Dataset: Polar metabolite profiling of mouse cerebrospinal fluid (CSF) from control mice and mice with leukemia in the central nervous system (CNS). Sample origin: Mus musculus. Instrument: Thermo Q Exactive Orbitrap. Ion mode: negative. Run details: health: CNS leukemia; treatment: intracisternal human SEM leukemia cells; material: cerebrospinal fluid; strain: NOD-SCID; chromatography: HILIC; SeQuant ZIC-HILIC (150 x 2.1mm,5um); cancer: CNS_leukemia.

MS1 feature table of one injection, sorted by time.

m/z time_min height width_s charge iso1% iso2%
422.057 11.27 8.2e5 19 - - -
135.043 11.27 5.4e5 6 - - -
381.038 11.27 4.9e5 8 - - -
401.038 11.27 4.8e5 11 - - -
308.052 11.27 4.4e5 8 - - -
135.047 11.27 4.2e5 6 - - -
308.062 11.27 4.2e5 5 - - -
265.057 11.32 7.7e5 11 - - -
310.050 11.32 5.7e5 5 - - -
182.046 11.32 4.9e5 54 - - -
543.096 11.34 9.4e5 12 - - -
306.986 11.35 3.6e6 5 - - -
257.982 11.35 2.1e6 4 - - -
602.988 11.35 1.5e6 3 1 28 -
291.084 11.35 9.3e5 15 - - -
336.077 11.35 8.8e5 10 - - -
350.976 11.35 7.6e5 3 - - -
142.981 11.35 7.4e5 41 - - -
114.020 11.35 4.6e5 147 - - -
259.985 11.35 4.1e5 8 - - -
118.999 11.38 3.0e6 5 - - -
267.036 11.38 2.1e6 11 1 3 8
465.034 11.38 1.8e6 10 1 14 -
135.038 11.38 1.4e6 10 - - -
140.035 11.38 9.3e5 163 - - -
332.063 11.38 7.7e5 18 - - -
363.058 11.38 7.2e5 8 - - -
259.023 11.38 7.1e5 13 - - -
177.031 11.38 6.3e5 33 - - -
174.077 11.38 6.3e5 30 - - -
422.792 11.38 5.9e5 26 - - -
251.041 11.38 5.7e5 4 - - -
257.031 11.38 5.2e5 7 - - -
395.084 11.38 4.9e5 26 - - -
194.046 11.38 4.5e5 14 - - -
139.051 11.38 4.4e5 18 - - -
148.062 11.38 4.4e5 27 - - -
309.047 11.40 3.7e6 17 - - -
249.025 11.40 3.6e6 13 1 10 -
261.949 11.40 2.2e6 13 - - -
305.052 11.40 2.0e6 37 - - -
317.016 11.40 2.0e6 10 1 18 -
221.030 11.40 1.4e6 14 - - -
275.041 11.40 1.2e6 22 - - -
375.058 11.40 1.1e6 12 - - -
185.009 11.40 8.4e5 14 - - -
337.048 11.40 8.3e5 9 - - -
200.986 11.40 7.5e5 26 - - -
303.084 11.40 7.3e5 11 - - -
483.043 11.40 6.6e5 12 1 40 -
464.037 11.40 6.4e5 5 - - -
329.052 11.40 6.0e5 5 - - -
338.967 11.40 5.8e5 16 - - -
153.990 11.40 5.7e5 10 - - -
425.081 11.40 5.5e5 11 - - -
122.991 11.40 5.5e5 10 - - -
321.083 11.40 4.5e5 10 - - -
204.999 11.40 4.4e5 8 - - -
291.053 11.40 4.4e5 10 - - -
467.047 11.40 4.4e5 11 - - -
307.989 11.40 4.3e5 8 - - -
320.031 11.40 4.2e5 5 - - -
197.978 11.43 1.1e6 13 - - -
201.052 11.43 9.5e5 13 - - -
278.052 11.43 6.0e5 18 - - -
142.051 11.43 5.9e5 30 - - -
332.074 11.43 5.3e5 11 - - -
435.078 11.43 4.3e5 10 - - -
299.041 11.43 4.1e5 15 - - -
668.052 11.43 4.0e5 22 - - -
341.073 11.45 3.2e6 14 1 18 -
184.986 11.46 7.0e5 13 - - -
219.176 11.46 4.8e5 24 - - -
156.001 11.46 4.6e5 10 - - -
135.025 11.48 2.9e6 8 - - -
201.004 11.48 1.3e6 19 - - -
166.051 11.48 5.0e5 61 - - -
220.083 11.48 4.9e5 14 - - -
360.058 11.51 6.2e5 14 1 11 -
261.966 11.51 5.2e5 11 - - -
291.017 11.54 2.3e6 11 1 12 -
204.051 11.54 1.8e6 16 - - -
362.993 11.54 8.5e5 11 - - -
118.995 11.54 7.6e5 11 - - -
119.003 11.54 7.3e5 8 - - -
262.057 11.54 5.6e5 13 - - -
260.041 11.54 5.3e5 12 - - -
334.990 11.54 5.1e5 10 - - -
135.025 11.56 2.3e6 13 - - -
206.031 11.56 1.9e6 14 - - -
134.046 11.56 1.4e6 16 - - -
135.038 11.56 9.7e5 6 - - -
118.994 11.56 7.4e5 8 - - -
119.004 11.56 6.7e5 6 - - -
219.032 11.56 6.5e5 11 - - -
245.994 11.58 4.5e6 9 - - -
368.977 11.58 1.4e6 13 1 18 -
262.025 11.58 9.0e5 10 - - -
280.961 11.58 8.9e5 10 - - -
319.012 11.58 5.1e5 12 - - -
72.993 11.59 2.0e6 18 - - -
421.043 11.59 1.0e6 19 - - -
197.996 11.59 9.5e5 14 - - -
277.001 11.59 9.4e5 9 - - -
197.978 11.59 9.3e5 30 - - -
366.068 11.59 8.1e5 21 - - -
357.047 11.59 7.8e5 16 - - -
163.061 11.59 7.5e5 37 - - -
203.001 11.59 7.2e5 10 - - -
286.920 11.59 6.6e5 10 - - -
162.041 11.59 5.1e5 21 - - -
364.021 11.59 4.9e5 11 - - -
290.021 11.59 4.8e5 10 - - -
351.057 11.59 4.8e5 15 - - -
239.004 11.59 4.8e5 20 - - -
237.125 11.59 4.7e5 8 - - -
333.522 11.59 4.2e5 6 - - -
334.022 11.61 1.1e6 11 1 37 -
149.009 11.62 4.6e6 13 - - -
263.022 11.62 3.5e6 12 1 9 -
404.029 11.62 3.0e6 20 1 13 -
422.039 11.62 2.6e6 16 - - -
365.017 11.62 1.9e6 11 1 10 -
135.056 11.62 1.7e6 200 - - -
127.999 11.62 1.7e6 66 - - -
316.012 11.62 7.5e5 11 - - -
233.011 11.62 6.9e5 17 - - -
197.979 11.64 9.4e5 16 - - -
403.033 11.64 7.3e5 19 - - -
339.057 11.64 6.9e5 19 - - -
250.950 11.64 4.1e5 13 - - -
525.054 11.66 4.0e5 11 - - -
219.015 11.67 2.6e6 14 - - -
144.030 11.67 9.3e5 132 - - -
264.073 11.67 6.3e5 13 - - -
351.069 11.67 5.5e5 13 - - -
235.046 11.67 5.3e5 22 - - -
323.062 11.67 5.2e5 15 - - -
214.017 11.67 4.3e5 26 - - -
359.074 11.67 4.0e5 11 - - -
273.025 11.70 2.6e6 8 1 9 8
395.028 11.70 2.4e6 14 1 15 -
135.035 11.70 1.1e6 8 - - -
458.903 11.70 1.0e6 30 1 18 42
265.057 11.70 8.4e5 9 - - -
130.999 11.70 6.8e5 26 - - -
122.025 11.70 6.6e5 353 - - -
394.032 11.70 5.9e5 12 - - -
300.037 11.70 5.8e5 13 - - -
306.047 11.70 5.6e5 17 - - -
354.068 11.70 5.2e5 14 - - -
453.089 11.70 4.7e5 22 - - -
112.040 11.70 4.2e5 30 - - -
336.026 11.71 1.9e6 8 - - -
303.036 11.72 4.3e6 11 1 13 -
292.068 11.72 1.2e6 32 - - -
143.035 11.72 9.5e5 83 - - -
440.998 11.72 7.7e5 7 1 8 -
439.035 11.72 5.2e5 8 - - -
348.058 11.72 4.4e5 12 - - -
295.031 11.72 4.4e5 7 - - -
203.020 11.72 4.4e5 14 - - -
190.036 11.72 4.1e5 30 - - -
241.036 11.72 4.1e5 14 - - -
495.044 11.72 4.0e5 13 - - -
160.025 11.72 4.0e5 19 - - -
127.004 11.75 3.8e6 35 - - -
313.004 11.75 3.8e6 13 - - -
100.988 11.75 3.4e6 5 - - -
362.085 11.75 2.2e6 15 - - -
406.044 11.75 2.2e6 10 1 18 24
179.020 11.75 1.6e6 16 - - -
188.020 11.75 1.4e6 16 - - -
379.089 11.75 1.0e6 22 - - -
197.996 11.75 9.4e5 8 - - -
367.033 11.75 8.2e5 8 - - -
297.026 11.75 7.9e5 10 - - -
423.058 11.75 6.7e5 11 - - -
82.030 11.75 5.5e5 83 - - -
405.048 11.75 5.2e5 8 - - -
192.023 11.75 4.9e5 11 - - -
166.015 11.75 4.6e5 18 - - -
381.079 11.75 4.4e5 13 - - -
554.083 11.75 4.4e5 10 - - -
251.041 11.75 4.1e5 8 - - -
350.976 11.77 1.3e6 3 - - -
441.051 11.77 1.3e6 9 - - -
409.100 11.77 1.2e6 16 1 20 -
417.053 11.77 1.2e6 8 1 15 -
353.054 11.77 1.1e6 10 1 14 -
380.053 11.77 8.7e5 8 - - -
605.004 11.77 7.0e5 3 - - -
237.025 11.77 6.1e5 12 - - -
426.938 11.77 4.7e5 3 - - -
187.025 11.78 4.4e6 16 - - -
381.049 11.78 3.5e6 9 1 14 -
267.036 11.78 2.2e6 11 1 18 13
409.044 11.78 1.6e6 7 1 9 -
343.031 11.78 1.0e6 13 1 18 -
312.008 11.78 9.7e5 10 - - -
